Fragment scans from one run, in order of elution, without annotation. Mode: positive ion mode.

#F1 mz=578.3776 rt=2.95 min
123.116:34 167.067:42 191.096:41 228.148:42 237.078:32 284.255:31 295.179:39 380.116:32 425.092:32 474.994:32 523.261:33 562.903:36 575.207:100 576.207:57

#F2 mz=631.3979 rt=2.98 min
120.077:30 147.037:26 261.121:31 300.106:25 302.988:25 305.160:34 317.130:28 368.133:29 469.277:26 544.128:26 545.535:34 578.137:28 606.592:31 629.308:100

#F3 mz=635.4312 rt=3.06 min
133.084:100 177.110:50 189.032:29 221.135:60 224.162:27 267.156:37 268.155:28 309.189:39 396.219:31 397.239:64 493.129:28 529.321:28 566.814:29 631.922:29

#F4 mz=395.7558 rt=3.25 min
144.076:30 166.086:43 188.102:54 210.112:66 254.140:32 258.171:27 287.181:29 329.692:29 351.191:55 353.145:29 384.236:84 384.734:100 385.239:57 393.754:35

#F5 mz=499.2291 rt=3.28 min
107.052:59 149.055:59 151.039:60 181.058:55 189.044:57 327.322:61 364.911:64 408.108:53 438.434:64 481.257:61 481.777:55 486.273:55 496.193:100 497.177:76

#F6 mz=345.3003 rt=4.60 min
125.096:22 167.060:17 171.108:28 176.997:18 213.040:22 226.215:100 227.121:17 227.214:21 247.200:28 278.144:19 280.199:22 287.195:18 291.205:17 328.114:32

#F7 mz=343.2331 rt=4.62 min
98.988:87 107.085:76 130.066:71 131.000:75 141.087:87 198.046:73 221.139:82 226.220:76 251.139:87 287.193:100 307.148:91 307.193:73 327.296:91 341.179:73

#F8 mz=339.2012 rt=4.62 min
134.998:39 137.097:53 163.067:54 170.949:47 208.085:57 218.160:46 237.283:53 257.998:64 272.928:48 281.065:47 282.285:40 283.115:62 337.110:100 337.153:42

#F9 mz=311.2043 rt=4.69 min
86.927:100 92.916:85 118.989:79 122.032:75 207.164:100 220.110:87 221.035:83 254.027:73 266.071:87 267.117:88 291.195:85 293.214:94 294.208:96 309.207:75

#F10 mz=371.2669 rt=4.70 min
132.066:67 170.058:64 198.200:87 221.050:79 233.153:57 270.245:90 274.087:62 284.110:84 295.189:59 311.021:100 333.239:76 351.222:84 355.216:73 367.717:62

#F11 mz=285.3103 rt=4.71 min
111.082:5 121.104:5 153.062:5 182.125:5 192.021:6 200.127:4 202.864:4 208.803:5 212.144:5 227.007:6 240.232:100 240.966:5 241.235:12 242.235:5

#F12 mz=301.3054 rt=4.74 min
109.108:18 123.127:13 150.144:10 171.105:14 225.036:17 226.845:17 230.031:11 240.232:100 241.234:23 242.092:10 245.002:10 255.113:16 263.051:9 299.171:14

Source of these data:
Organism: Homo sapiens
Acquired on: maXis
Study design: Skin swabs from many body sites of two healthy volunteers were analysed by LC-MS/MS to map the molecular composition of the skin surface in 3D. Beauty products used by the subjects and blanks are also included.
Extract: ethanol-water (1:1)
Method: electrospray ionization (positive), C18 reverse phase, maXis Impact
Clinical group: healthy
Material: skin swab
Title: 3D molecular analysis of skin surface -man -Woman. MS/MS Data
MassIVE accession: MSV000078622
